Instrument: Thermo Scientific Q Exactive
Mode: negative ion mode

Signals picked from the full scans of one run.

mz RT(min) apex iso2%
158.040 8.09 1.5e5 -
287.964 8.10 2.2e5 -
192.030 8.10 1.7e5 -
308.056 8.10 1.2e5 -
173.004 8.11 6.8e5 -
190.037 8.11 4.4e5 -
116.972 8.11 4.1e5 -
194.045 8.11 2.4e5 -
150.056 8.11 2.2e5 -
205.050 8.11 2.0e5 -
191.019 8.11 1.7e5 -
265.037 8.11 1.5e5 -
321.112 8.11 1.3e5 -
155.911 8.12 4.8e5 -
208.985 8.12 4.4e5 -
243.098 8.12 1.8e5 -
274.002 8.12 1.8e5 -
157.908 8.12 3.6e5 26
226.012 8.12 1.7e5 -
197.808 8.12 1.4e5 -
258.055 8.13 8.8e5 -
224.067 8.13 4.8e5 -
170.024 8.13 1.7e5 -
210.982 8.13 1.7e5 -
173.009 8.13 1.5e5 -
106.041 8.13 1.2e5 -
142.998 8.13 5.3e5 -
341.032 8.13 3.6e5 -
220.032 8.13 2.2e5 -
284.267 8.13 1.7e5 -
262.058 8.13 1.5e5 -
148.040 8.14 1.7e5 -
118.969 8.14 1.5e5 -
435.151 8.14 1.2e5 -
329.152 8.14 2.3e5 -
225.051 8.14 1.2e5 -
279.233 8.14 1.2e5 -
375.131 8.14 1.2e5 -
227.201 8.14 1.2e5 -
136.891 8.15 6.4e5 -
183.930 8.15 3.2e5 -
343.029 8.15 1.3e5 -
305.056 8.15 5.9e5 -
256.236 8.15 2.1e5 -
296.029 8.17 1.4e5 -
197.042 8.18 1.3e5 -
225.026 8.19 2.6e5 -
135.894 8.19 2.4e5 -
146.024 8.19 1.3e5 -
294.032 8.19 4.0e5 -
223.029 8.19 2.7e5 -
256.039 8.19 2.5e5 -
171.102 8.20 1.7e5 -
97.965 8.20 1.5e5 -
101.061 8.20 4.2e5 -
373.034 8.22 2.0e5 -
246.056 8.22 1.9e5 -
71.013 8.23 1.8e5 -
321.051 8.24 1.9e5 -
211.953 8.24 1.2e5 -
87.045 8.26 3.6e5 -
249.098 8.29 1.5e5 -
632.300 8.30 2.9e5 -
243.135 8.30 1.6e5 -
143.107 8.30 3.5e5 -
74.024 8.33 2.1e5 -
239.987 8.34 1.3e5 -
252.045 8.34 1.2e5 -
155.009 8.34 8.7e5 -
111.020 8.34 5.3e5 -
309.043 8.34 3.2e5 -
273.066 8.35 5.3e5 -
74.024 8.36 2.3e5 -
311.040 8.37 1.2e5 -
336.062 8.38 1.5e5 -
156.018 8.38 1.9e5 -
250.047 8.38 1.9e5 -
74.024 8.39 2.5e5 -
267.095 8.41 2.9e5 -
89.052 8.41 1.2e5 -
276.066 8.43 2.9e5 -
124.984 8.44 5.1e5 -
74.024 8.44 2.1e5 -
162.042 8.48 1.5e5 -
127.001 8.49 1.4e5 -
183.037 8.49 1.3e5 -
176.002 8.50 2.3e5 -
307.112 8.50 1.7e5 -
103.006 8.50 1.6e5 -
185.043 8.56 1.3e5 -
89.051 8.58 2.0e5 -
103.074 8.58 1.7e5 -
103.007 8.59 1.5e5 -
74.024 8.59 1.3e5 -
89.052 8.61 1.6e5 -
164.140 8.64 1.5e5 -
88.998 8.65 1.9e5 -
74.024 8.65 1.5e5 -
174.017 8.66 2.2e5 -
74.024 8.66 1.4e5 -
99.009 8.67 4.0e5 -
129.019 8.68 8.8e5 -
151.026 8.68 4.9e5 -
267.073 8.70 2.7e5 -
138.019 8.71 3.7e5 -
119.947 8.73 5.9e5 -
144.103 8.73 2.0e5 -
74.024 8.77 1.6e5 -
201.088 8.77 1.2e5 -
186.103 8.78 3.4e5 -
88.040 8.78 2.6e5 -
121.944 8.79 2.0e5 -
164.138 8.80 5.3e5 -
85.999 8.81 5.1e5 -
164.003 8.82 4.9e5 -
129.092 8.82 1.8e5 -
74.024 8.82 1.3e5 -
88.040 8.82 5.0e5 -
115.040 8.83 4.7e5 -
138.019 8.83 3.6e5 -
128.035 8.83 3.2e5 -
218.001 8.84 6.8e5 -
164.005 8.84 5.9e5 -
218.203 8.84 4.5e5 -
219.077 8.84 1.5e5 -
116.071 8.86 2.3e5 -
278.058 8.86 2.0e5 -
115.040 8.87 4.5e5 -
334.020 8.87 1.3e5 -
303.080 8.87 8.0e5 -
276.061 8.87 6.2e5 -
322.077 8.87 5.6e5 -
128.035 8.87 3.2e5 -
119.035 8.87 2.8e5 -
300.106 8.87 2.6e5 -
148.048 8.87 2.2e5 -
283.103 8.87 2.1e5 -
74.024 8.87 1.4e5 -
459.195 8.87 1.3e5 -
244.099 8.87 1.2e5 -
101.060 8.88 3.7e5 -
303.029 8.88 3.6e5 -
146.082 8.88 9.9e5 -
88.040 8.89 6.7e5 -
364.123 8.89 1.5e5 -
164.003 8.89 6.8e5 -
119.035 8.89 3.7e5 -
445.199 8.89 3.4e5 -
439.219 8.89 2.3e5 -
400.054 8.89 1.3e5 -
87.045 8.90 3.0e5 -
202.989 8.90 1.2e5 -
85.999 8.90 4.8e5 -
218.208 8.91 7.4e5 -
164.140 8.91 6.4e5 -
321.080 8.91 1.4e5 -
74.024 8.91 1.4e5 -
218.001 8.92 6.7e5 -
164.004 8.95 7.9e5 -
115.040 8.95 4.5e5 -
88.040 8.95 4.2e5 -
128.035 8.95 3.2e5 -
119.050 8.95 1.4e5 -
218.204 8.95 4.2e5 -
72.009 8.95 1.3e5 -
281.248 8.95 1.2e5 -
116.050 8.96 3.7e5 -
261.041 8.96 1.9e5 -
74.024 8.96 1.5e5 -
217.997 8.97 2.5e5 -
246.074 8.97 8.3e5 -
285.085 8.97 1.7e5 -
239.059 8.97 1.3e5 -
92.928 8.98 4.3e5 -
165.068 8.98 3.0e5 -
118.066 8.98 1.2e5 -
200.048 8.99 1.7e5 -
164.005 8.99 8.3e5 -
194.045 9.00 1.7e5 -
115.040 9.00 4.1e5 -
105.989 9.01 7.8e5 -
158.061 9.01 2.5e5 -
101.061 9.02 3.7e5 -
166.075 9.02 2.5e5 -
226.012 9.03 1.6e5 -
199.037 9.03 4.7e5 -
74.024 9.03 1.4e5 -
222.030 9.04 3.2e5 -
148.048 9.05 2.9e5 -
130.039 9.06 5.7e5 -
224.027 9.06 1.2e5 -
235.953 9.06 5.6e5 -
351.132 9.07 1.4e5 -
73.029 9.07 5.1e5 -
130.038 9.08 6.3e5 -
115.040 9.08 4.4e5 -
286.911 9.08 1.8e5 -
232.068 9.08 1.2e5 -
260.059 9.10 3.9e5 -
284.096 9.11 1.2e5 -
